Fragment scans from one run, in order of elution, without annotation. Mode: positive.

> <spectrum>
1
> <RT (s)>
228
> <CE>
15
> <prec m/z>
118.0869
      Mass   Int. [%]
   118.086        100

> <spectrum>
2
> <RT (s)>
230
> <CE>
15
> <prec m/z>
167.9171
      Mass   Int. [%]
   100.966         38
   105.071         58
   110.962         92
   112.058         60
   112.955         40
   115.039         45
   140.068         38
   141.965        100
   142.940         70
   150.913         43
   151.139         70
   166.064         38

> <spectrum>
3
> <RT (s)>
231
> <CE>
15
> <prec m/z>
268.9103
      Mass   Int. [%]
   119.117         53
   120.953         65
   137.052         55
   140.962         47
   141.072         60
   151.153         75
   155.860         80
   191.870         47
   192.870        100
   196.870         55
   206.906         49
   206.934         89
   210.886         67
   237.086         49

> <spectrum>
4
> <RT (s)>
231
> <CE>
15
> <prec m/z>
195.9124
      Mass   Int. [%]
   107.048         23
   118.922         34
   120.956         28
   132.905         18
   133.910         30
   136.970         45
   138.952         26
   138.966        100
   139.001         29
   140.949         20
   156.963         28
   168.084         22
   168.923         35

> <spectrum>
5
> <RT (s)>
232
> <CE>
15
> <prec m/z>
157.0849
      Mass   Int. [%]
   134.098        100

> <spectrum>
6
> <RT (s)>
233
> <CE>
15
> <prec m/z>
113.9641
      Mass   Int. [%]
   100.942        100

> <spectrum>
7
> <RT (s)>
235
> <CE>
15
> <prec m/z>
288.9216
      Mass   Int. [%]
   120.955         69
   121.976         66
   127.860         62
   171.861         67
   172.860         96
   177.861         58
   188.862         89
   193.870         73
   196.891         58
   210.874        100
   210.884         64
   211.859         82
   226.917         76
   271.811         64

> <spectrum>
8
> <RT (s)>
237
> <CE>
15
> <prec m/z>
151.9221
      Mass   Int. [%]
   151.021        100

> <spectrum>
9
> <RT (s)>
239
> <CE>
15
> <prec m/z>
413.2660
      Mass   Int. [%]
   208.886         47
   213.088         63
   265.806         56
   265.813         43
   301.839         83
   312.801         46
   313.820         51
   320.026        100
   322.277         62
   329.805         44
   339.832         76
   355.802         62
   397.812         60
   413.264         51

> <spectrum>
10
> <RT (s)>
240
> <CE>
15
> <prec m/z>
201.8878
      Mass   Int. [%]
   112.112         48
   133.904         33
   134.097         29
   134.911         29
   144.869         50
   162.094         38
   163.927         69
   180.928        100

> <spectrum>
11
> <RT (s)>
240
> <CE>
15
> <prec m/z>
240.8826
      Mass   Int. [%]
   130.873         40
   133.912         59
   140.916         39
   150.917         82
   151.923         84
   155.862         80
   159.106         63
   167.874         41
   167.917         81
   173.931         41
   180.867         45
   184.077        100
   200.085         43
   231.178         47

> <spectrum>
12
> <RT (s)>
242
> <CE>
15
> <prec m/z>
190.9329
      Mass   Int. [%]
   116.929         13
   120.046         19
   131.063         30
   132.091         18
   132.904         41
   133.911         13
   134.072         29
   135.045        100
   150.911         62
   150.916         16
   151.066         13
   160.076         17
   163.119         15
   165.189         14

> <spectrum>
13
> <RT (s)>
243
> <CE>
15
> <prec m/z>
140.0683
      Mass   Int. [%]
   102.012         67
   105.099        100

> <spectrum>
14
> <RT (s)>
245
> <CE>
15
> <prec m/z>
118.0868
      Mass   Int. [%]
   118.087        100

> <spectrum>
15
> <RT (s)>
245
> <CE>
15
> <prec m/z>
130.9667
      Mass   Int. [%]
   103.054        100

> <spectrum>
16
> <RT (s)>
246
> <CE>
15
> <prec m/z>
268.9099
      Mass   Int. [%]
   123.081         54
   157.885         53
   162.030         68
   171.858         61
   178.872         65
   182.116         56
   182.934         68
   189.866        100
   194.125         72
   209.869         82
   209.900         54
   219.176         51
   238.245         51
   255.173         51

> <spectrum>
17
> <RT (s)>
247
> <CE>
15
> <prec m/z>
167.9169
      Mass   Int. [%]
   112.955         46
   123.949        100
   124.973         56
   128.066         87
   132.906         30
   150.140         28
   152.019         39
   153.071         46
   155.076         35
   158.138         33
   160.882         89

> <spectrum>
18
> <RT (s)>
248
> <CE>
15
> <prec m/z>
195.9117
      Mass   Int. [%]
   106.956         29
   120.953        100
   134.965         34
   136.046         33
   136.112         60
   137.978         29
   138.949         48
   138.962         31
   150.913         29
   152.062         50
   152.954         28
   156.976         41
   172.917         40
   181.163         28

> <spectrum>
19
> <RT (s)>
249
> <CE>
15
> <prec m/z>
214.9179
      Mass   Int. [%]
   119.085         22
   127.934         22
   130.927         59
   131.054         22
   132.908         22
   133.918         48
   136.919         22
   140.910         43
   147.065         22
   152.126         39
   155.856        100
   156.860         39
   171.075         23
   175.999         25

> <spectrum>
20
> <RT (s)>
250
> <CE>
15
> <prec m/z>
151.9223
      Mass   Int. [%]
   109.052        100
   113.963         57
   128.141         71
   133.070         89

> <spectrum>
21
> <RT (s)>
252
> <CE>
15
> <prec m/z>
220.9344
      Mass   Int. [%]
   108.961         28
   132.905        100
   133.915         82
   134.098         44
   134.896         41
   138.965         38
   145.064         46
   145.088         31
   151.922         37
   156.893         68
   177.064         43
   180.959         40
   188.842         35
   202.102         43

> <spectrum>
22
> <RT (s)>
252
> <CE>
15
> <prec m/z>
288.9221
      Mass   Int. [%]
   127.885         74
   130.925         79
   134.946         68
   144.969         56
   160.837         85
   172.862         81
   178.906         58
   180.903         57
   187.903        100
   191.888         51
   192.869         81
   218.866         53
   251.911         53
   268.983         87

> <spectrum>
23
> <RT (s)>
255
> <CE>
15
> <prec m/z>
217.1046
      Mass   Int. [%]
   111.893         45
   116.969         38
   118.921         95
   136.908         52
   136.922         90
   137.126         80
   148.940         65
   158.913        100
   168.933         60
   183.787         38
   193.092         90
   201.052         48
   202.080         65

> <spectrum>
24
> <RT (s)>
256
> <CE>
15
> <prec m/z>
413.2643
      Mass   Int. [%]
   170.867         61
   199.105         54
   204.834         95
   219.894         61
   241.177         59
   276.839         73
   283.843         57
   308.696         66
   311.832        100
   355.800         67
   355.810         68
   357.664         61
   357.784         64
   358.788         95

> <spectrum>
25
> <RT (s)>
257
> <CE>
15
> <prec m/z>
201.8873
      Mass   Int. [%]
   112.109         21
   114.948         17
   117.070         26
   118.944         19
   129.903         16
   134.037         20
   145.910         25
   159.968         16
   164.987         25
   165.070         20
   170.806        100

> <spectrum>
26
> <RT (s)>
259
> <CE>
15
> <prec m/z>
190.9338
      Mass   Int. [%]
   107.047         51
   132.902        100
   132.948         25
   133.169         27
   135.044         53
   135.048         58
   149.114         40
   150.913         24

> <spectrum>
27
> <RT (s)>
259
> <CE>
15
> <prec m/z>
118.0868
      Mass   Int. [%]
   103.055         41
   118.083         36
   118.087        100

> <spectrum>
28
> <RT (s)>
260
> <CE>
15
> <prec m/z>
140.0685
      Mass   Int. [%]
   112.076        100
   121.031         75

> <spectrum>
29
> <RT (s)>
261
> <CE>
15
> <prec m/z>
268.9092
      Mass   Int. [%]
   101.002         55
   112.901         77
   151.106         62
   156.891         48
   159.904         63
   189.173         69
   190.869         52
   190.984        100
   192.873         66
   198.930         54
   209.876         84
   210.882         66
   241.288         49
   252.048         52

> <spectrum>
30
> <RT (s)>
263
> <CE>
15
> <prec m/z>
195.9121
      Mass   Int. [%]
   106.954         19
   108.053         24
   113.965         38
   115.914         15
   120.909         15
   120.951         86
   124.113         46
   125.071         15
   136.047         38
   137.028         14
   138.965        100
   153.074         15
   158.024         19

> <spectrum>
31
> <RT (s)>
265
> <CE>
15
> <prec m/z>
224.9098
      Mass   Int. [%]
   116.052         14
   132.904         64
   134.095          9
   148.904         10
   149.906        100
   149.910         35
   150.916         43
   151.865          8
   156.891         18
   167.918         43
   170.096         15
   188.830         10
   190.938          9
   208.938         10

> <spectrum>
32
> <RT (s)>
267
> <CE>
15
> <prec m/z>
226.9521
      Mass   Int. [%]
   112.903         15
   130.899         17
   132.903         55
   149.908        100
   150.910         98
   151.913         16
   152.904         16
   156.887         14
   158.178         16
   164.987         21
   167.918         33
   167.948         15
   192.979         25
   220.883         37

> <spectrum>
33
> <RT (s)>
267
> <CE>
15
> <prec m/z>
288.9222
      Mass   Int. [%]
   126.876         41
   127.861         45
   140.963         53
   171.858        100
   172.203         82
   203.877         63
   211.863         64
   216.846         60
   231.866         48
   231.908         62
   232.846         45
   246.778         41
   252.803         50
   285.968         50

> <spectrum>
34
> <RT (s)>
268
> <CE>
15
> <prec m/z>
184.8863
      Mass   Int. [%]
   138.986        100
   143.902         22
   151.011         18
   172.876         26

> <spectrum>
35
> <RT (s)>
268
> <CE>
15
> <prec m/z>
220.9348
      Mass   Int. [%]
   107.973         35
   110.061         56
   121.065         33
   130.910         30
   133.914         47
   140.956         45
   151.921        100
   152.130         69
   152.161         33
   153.913         78
   153.953         38
   165.052         65
   168.924         42
   178.045         73

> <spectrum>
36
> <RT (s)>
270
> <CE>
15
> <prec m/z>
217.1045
      Mass   Int. [%]
   114.961         57
   116.909         70
   120.055         43
   120.082         39
   132.845         59
   132.904         78
   133.911        100
   136.932         83
   142.065         43
   158.923         41
   168.925         54
   182.919         57
   201.882         46
   204.834         41

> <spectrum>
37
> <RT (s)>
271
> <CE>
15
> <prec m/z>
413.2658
      Mass   Int. [%]
   181.956        100
   218.895         42
   239.898         36
   249.832         59
   260.792         45
   267.809         41
   278.829         36
   281.868         40
   285.222         33
   302.148         62
   311.834         72
   312.661         62
   326.660         65
   353.895         49

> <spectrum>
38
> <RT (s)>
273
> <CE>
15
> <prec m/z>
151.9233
      Mass   Int. [%]
   113.967         63
   122.067        100

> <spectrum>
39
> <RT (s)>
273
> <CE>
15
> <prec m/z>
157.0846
      Mass   Int. [%]
   116.967         77
   147.767        100

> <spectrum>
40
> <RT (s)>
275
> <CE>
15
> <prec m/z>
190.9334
      Mass   Int. [%]
   104.063         42
   107.046         14
   129.072         35
   132.904        100
   132.923         18
   133.014         28
   133.905         30
   135.048         45
   136.931         18
   173.928         21

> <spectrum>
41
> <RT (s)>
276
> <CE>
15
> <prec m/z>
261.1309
      Mass   Int. [%]
   129.902         23
   134.891         16
   148.073         14
   156.892         16
   157.900         20
   167.914         17
   172.862         14
   173.866         16
   180.937         14
   205.945         16
   214.816         20
   220.007         13
   221.875         18
   261.127        100

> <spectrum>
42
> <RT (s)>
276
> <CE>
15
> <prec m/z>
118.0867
      Mass   Int. [%]
   100.267        100

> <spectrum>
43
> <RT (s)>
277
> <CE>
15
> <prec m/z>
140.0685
      Mass   Int. [%]
   102.755        100

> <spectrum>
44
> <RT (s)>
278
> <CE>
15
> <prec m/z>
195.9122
      Mass   Int. [%]
   111.847         56
   115.884         42
   117.097         44
   118.962         44
   130.899         50
   138.963        100
   146.937         58
   155.861         42
   181.114         56

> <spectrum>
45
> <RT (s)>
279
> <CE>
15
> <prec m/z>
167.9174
      Mass   Int. [%]
   112.954         37
   124.065         49
   142.089         47
   153.067        100

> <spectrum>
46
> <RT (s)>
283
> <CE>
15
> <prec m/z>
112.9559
      Mass   Int. [%]
   108.585        100
   110.328         69

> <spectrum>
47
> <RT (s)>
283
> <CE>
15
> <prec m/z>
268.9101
      Mass   Int. [%]
   136.971         38
   138.906         44
   169.870        100
   171.859         51
   176.895         42
   183.160         55
   187.892         55
   206.901         96
   209.267         49
   209.879         55
   210.878         64
   212.946         45
   224.917         49
   242.938         45

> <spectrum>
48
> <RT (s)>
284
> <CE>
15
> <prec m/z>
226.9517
      Mass   Int. [%]
   111.981         15
   113.907         18
   127.899         17
   132.904         71
   132.908         26
   136.904         13
   142.087         19
   149.907        100
   150.908         15
   150.916         71
   167.915         37
   168.052         37
   179.937         18
   190.935         13

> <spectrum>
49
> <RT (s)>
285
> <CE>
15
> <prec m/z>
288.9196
      Mass   Int. [%]
   130.928        100
   168.980         73
   180.920         55
   198.871         51
   206.896         59
   206.902         72
   209.871         52
   209.877         85
   211.257         78
   211.865         96
   235.851         86
   246.892         63
   251.900         61
   268.081         51

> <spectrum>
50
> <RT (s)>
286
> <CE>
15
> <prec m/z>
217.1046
      Mass   Int. [%]
   109.896         61
   111.893         45
   118.919         42
   118.928         42
   128.910         67
   136.931         82
   139.883         85
   142.910         42
   148.938         67
   163.043        100
   175.089         63
   201.035         82

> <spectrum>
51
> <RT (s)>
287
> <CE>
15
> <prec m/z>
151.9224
      Mass   Int. [%]
   102.135        100
   110.060         94
   113.965         88
   118.920         86

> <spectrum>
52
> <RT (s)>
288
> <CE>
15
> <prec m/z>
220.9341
      Mass   Int. [%]
   109.013         71
   114.951         33
   131.910         59
   132.898         51
   132.906         94
   133.913        100
   136.023         57
   138.970         41
   144.941         61
   160.958         53
   165.057         39
   179.919         55
   202.051         37
   208.124         39

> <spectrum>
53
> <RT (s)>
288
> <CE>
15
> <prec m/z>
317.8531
      Mass   Int. [%]
   109.062         58
   158.885         81
   172.860         72
   182.886         70
   185.041        100
   188.908         70
   195.236         79
   200.931         91
   206.820         67
   221.099         88
   234.901         58
   236.883         65
   241.843         56
   303.141         68

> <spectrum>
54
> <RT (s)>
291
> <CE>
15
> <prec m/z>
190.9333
      Mass   Int. [%]
   104.959         17
   107.046         10
   107.051         19
   111.893         11
   132.904        100
   135.036         16
   135.045         42
   151.047         10
   152.904         12
   158.925         41
   170.920         30
   172.865         16
   173.928         10
   178.070         18

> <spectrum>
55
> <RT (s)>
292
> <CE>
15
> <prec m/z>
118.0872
      Mass   Int. [%]
   117.057        100

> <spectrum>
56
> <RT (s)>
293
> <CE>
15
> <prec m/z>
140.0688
      Mass   Int. [%]
   100.961         55
   102.011         55
   130.278         97
   140.067        100

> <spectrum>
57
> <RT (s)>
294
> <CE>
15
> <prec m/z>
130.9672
      Mass   Int. [%]
   107.048         63
   114.959         70
   119.011        100
   124.962         37

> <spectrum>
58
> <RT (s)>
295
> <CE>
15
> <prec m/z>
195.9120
      Mass   Int. [%]
   100.078         37
   104.961         62
   107.060         26
   112.923         26
   117.939         33
   120.955         26
   127.901         27
   136.968         21
   138.952         60
   138.964        100
   139.961         34
   147.016         37
   150.909         48
   172.992         37

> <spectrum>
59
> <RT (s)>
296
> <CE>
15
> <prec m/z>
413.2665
      Mass   Int. [%]
   110.071         44
   118.919         30
   199.217         45
   225.864         36
   231.790         30
   256.101         52
   279.844         30
   299.045         40
   299.820         38
   311.838         42
   325.846         32
   327.806         36
   336.076         34
   355.805        100

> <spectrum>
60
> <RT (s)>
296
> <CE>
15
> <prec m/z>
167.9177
      Mass   Int. [%]
   112.956        100
   120.082         29
   127.053         52
   134.995         40
   152.082         85

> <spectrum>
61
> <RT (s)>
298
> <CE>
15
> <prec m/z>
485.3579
      Mass   Int. [%]
   102.092         35
   184.168         56
   184.174         25
   200.885         22
   214.019         21
   236.915         24
   268.849         27
   346.786         22
   356.764         34
   377.458         25
   404.771         35
   439.159         33
   485.353        100
   485.363         63

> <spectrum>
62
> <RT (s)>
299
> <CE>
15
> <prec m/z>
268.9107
      Mass   Int. [%]
   122.956         64
   129.049         77
   134.876         70
   136.996         54
   149.910         45
   152.105         57
   180.920         45
   192.873         83
   194.869        100
   196.872         64
   198.935         54
   212.942         48
   225.868         61
   248.729         52

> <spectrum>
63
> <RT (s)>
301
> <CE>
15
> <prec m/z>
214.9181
      Mass   Int. [%]
   118.918         66
   118.922         46
   125.024        100
   125.078         77
   128.962         48
   134.059         92
   136.919         75
   140.919         60
   144.060         83
   146.059         50
   158.926         62
   158.970         57
   187.083         45
   201.046         48

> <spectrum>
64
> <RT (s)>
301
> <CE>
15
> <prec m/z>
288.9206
      Mass   Int. [%]
   116.857         51
   122.949         37
   132.904         67
   134.893         47
   168.876         43
   187.825         47
   188.886         39
   202.897         41
   210.871         33
   210.875         60
   211.892         41
   212.867         40
   229.875        100
   251.020         71

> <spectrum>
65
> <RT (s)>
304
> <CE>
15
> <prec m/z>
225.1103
      Mass   Int. [%]
   105.015         16
   107.028         21
   132.898         20
   132.904        100
   133.913         16
   139.054         23
   149.906         82
   149.910         48
   150.919         36
   157.889         21
   167.922         17
   168.208         40
   185.884         17
   190.932         24

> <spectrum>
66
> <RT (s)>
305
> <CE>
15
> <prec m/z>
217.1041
      Mass   Int. [%]
   118.920         76
   132.903         91
   134.936         68
   145.911        100
   147.079         44
   150.916         41
   153.860         44
   157.973         56
   173.051         59
   205.835         88

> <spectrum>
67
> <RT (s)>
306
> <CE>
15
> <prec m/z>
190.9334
      Mass   Int. [%]
   107.048        100
   117.019         49
   125.935         38
   131.926         62
   132.904         89
   132.907         67
   133.910         34
   134.893         36
   135.045         77
   149.909         36
   161.880         74
   163.083         36
   166.947         45
   169.923         28

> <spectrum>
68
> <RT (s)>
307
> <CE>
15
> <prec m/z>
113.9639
      Mass   Int. [%]
   112.094         81
   113.961        100

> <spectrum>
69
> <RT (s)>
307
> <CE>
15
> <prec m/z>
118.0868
      Mass   Int. [%]
   118.087        100

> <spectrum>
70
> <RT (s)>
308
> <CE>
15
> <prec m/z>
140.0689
      Mass   Int. [%]
   100.958         69
   102.011        100
   107.789         42
   136.104         55

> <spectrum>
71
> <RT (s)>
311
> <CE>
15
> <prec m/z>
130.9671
      Mass   Int. [%]
   107.137         44
   114.659         43
   116.134         49
   116.683        100
   124.662         46

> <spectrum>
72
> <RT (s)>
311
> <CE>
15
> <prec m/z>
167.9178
      Mass   Int. [%]
   125.947         60
   130.969         50
   143.074         63
   145.077        100

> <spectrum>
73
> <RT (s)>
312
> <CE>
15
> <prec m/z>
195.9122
      Mass   Int. [%]
   114.965         44
   118.921        100
   120.952         59
   122.915         51
   130.898         44
   132.904         40
   138.952         64
   138.967         78
   139.956         56
   140.894         87
   153.916         56
   154.907         40
   154.984         36
   156.959         56

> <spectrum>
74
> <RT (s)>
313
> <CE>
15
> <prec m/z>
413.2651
      Mass   Int. [%]
   171.862         59
   256.859         51
   267.842         92
   294.106         58
   303.035         56
   311.084         49
   330.854         54
   341.415        100
   353.818         58
   366.751         51
   368.763         54
   373.255         49
   374.833         51
   413.263         60

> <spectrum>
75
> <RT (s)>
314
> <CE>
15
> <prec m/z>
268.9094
      Mass   Int. [%]
   106.054         73
   109.968         58
   129.885         62
   134.895         94
   139.865         63
   146.908         46
   166.938         48
   171.859         89
   184.872         46
   192.870         65
   227.076         48
   227.835         73
   233.854        100
   264.998         75

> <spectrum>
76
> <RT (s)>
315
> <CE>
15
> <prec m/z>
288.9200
      Mass   Int. [%]
   111.893         52
   112.903         61
   119.087         98
   132.904         77
   148.859         52
   177.065         59
   187.920         73
   198.126         89
   210.870        100
   211.871         55
   229.871         77
   232.849         55
   232.902         59
   273.323         55

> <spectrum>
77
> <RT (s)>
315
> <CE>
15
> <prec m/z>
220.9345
      Mass   Int. [%]
   111.896         22
   115.056         20
   120.955         22
   130.909         21
   133.908         62
   133.914        100
   143.074         21
   151.925         41
   152.906         33
   162.933         31
   163.976         54
   164.984         22
   165.053         21
   203.053         30

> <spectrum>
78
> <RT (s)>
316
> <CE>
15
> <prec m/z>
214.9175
      Mass   Int. [%]
   100.930         84
   114.964         43
   116.931         48
   118.921         98
   130.926         44
   141.010        100
   142.974         55
   147.996         93
   152.062         56
   154.064         47
   167.919         91
   175.103         53
   186.125         42
   197.868         58

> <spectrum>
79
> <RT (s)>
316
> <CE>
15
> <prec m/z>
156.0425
      Mass   Int. [%]
   116.061         46
   125.134        100
   132.958         49
   143.075         87

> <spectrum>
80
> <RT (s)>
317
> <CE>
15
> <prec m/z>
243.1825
      Mass   Int. [%]
   102.094         64
   114.036         68
   123.118         98
   135.909         88
   139.869         71
   142.930         76
   145.912         85
   157.873         83
   160.880        100
   161.135         93
   173.862         68
   187.897         71
   209.128         56
   209.881         59

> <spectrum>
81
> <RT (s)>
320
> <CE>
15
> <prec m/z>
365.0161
      Mass   Int. [%]
   154.954         82
   169.874         54
   187.800         72
   189.870         56
   206.836         56
   210.867         62
   214.814         82
   226.918         62
   259.844         54
   269.847        100
   270.843         59
   283.854         54
   324.222         85
   340.845         72

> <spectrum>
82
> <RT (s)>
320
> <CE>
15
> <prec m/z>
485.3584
      Mass   Int. [%]
   102.093         32
   198.041         29
   217.897         24
   256.843         28
   260.845         41
   277.275         37
   296.825         48
   301.848         25
   302.008         34
   358.769         26
   361.775         24
   411.758         26
   422.785         32
   485.360        100

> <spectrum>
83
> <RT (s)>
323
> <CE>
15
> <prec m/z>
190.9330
      Mass   Int. [%]
   107.051         16
   126.994         34
   132.904        100
   133.903         14
   134.995         16
   135.046         15
   135.907         10
   150.916         11
   152.904         34
   167.881          9
   183.090          8

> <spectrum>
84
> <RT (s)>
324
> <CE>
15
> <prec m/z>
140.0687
      Mass   Int. [%]
   107.015        100

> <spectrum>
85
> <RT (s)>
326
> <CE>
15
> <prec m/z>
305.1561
      Mass   Int. [%]
   117.992         11
   169.855         12
   176.045         17
   205.041         13
   207.874         13
   207.881         41
   209.873         17
   220.901         12
   227.882         24
   248.907         13
   266.912         10
   271.996         13
   276.081         11
   305.156        100

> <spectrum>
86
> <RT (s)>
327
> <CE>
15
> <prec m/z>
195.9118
      Mass   Int. [%]
   108.053         22
   116.933         17
   120.954        100
   133.922         16
   136.932         17
   136.971         23
   138.965         63
   140.955         13
   158.969         12
   180.047         22

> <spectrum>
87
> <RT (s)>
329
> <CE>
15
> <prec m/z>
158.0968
      Mass   Int. [%]
   115.053         69
   129.067         87
   132.066         49
   143.177        100
   158.098         90

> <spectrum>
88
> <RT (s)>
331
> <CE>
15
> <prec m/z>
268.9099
      Mass   Int. [%]
   100.947         44
   132.901        100
   132.907         66
   133.913         54
   150.906         73
   155.987         58
   167.873         61
   178.927         44
   182.936         50
   184.946         48
   189.850         57
   189.865         46
   198.927         63
   198.933         87

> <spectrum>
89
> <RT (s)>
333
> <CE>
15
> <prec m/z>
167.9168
      Mass   Int. [%]
   100.077         36
   112.956        100
   152.032         62

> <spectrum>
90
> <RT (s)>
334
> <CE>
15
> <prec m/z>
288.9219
      Mass   Int. [%]
   128.879         48
   132.904         50
   170.866         76
   187.830         50
   189.874         50
   193.139        100
   194.871         44
   212.912         50
   220.768         42
   229.872         73
   232.833         64
   233.861         44
   243.893         56
   259.725         48

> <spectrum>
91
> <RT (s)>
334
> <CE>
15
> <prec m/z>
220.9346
      Mass   Int. [%]
   117.069         34
   122.972         38
   125.007         37
   127.954         36
   132.906         86
   133.914        100
   136.973         86
   140.961         32
   149.908         42
   157.896         34
   173.061         44
   191.083         86
   209.107         38
   218.278         40

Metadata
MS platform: Waters SYNAPT G2-S
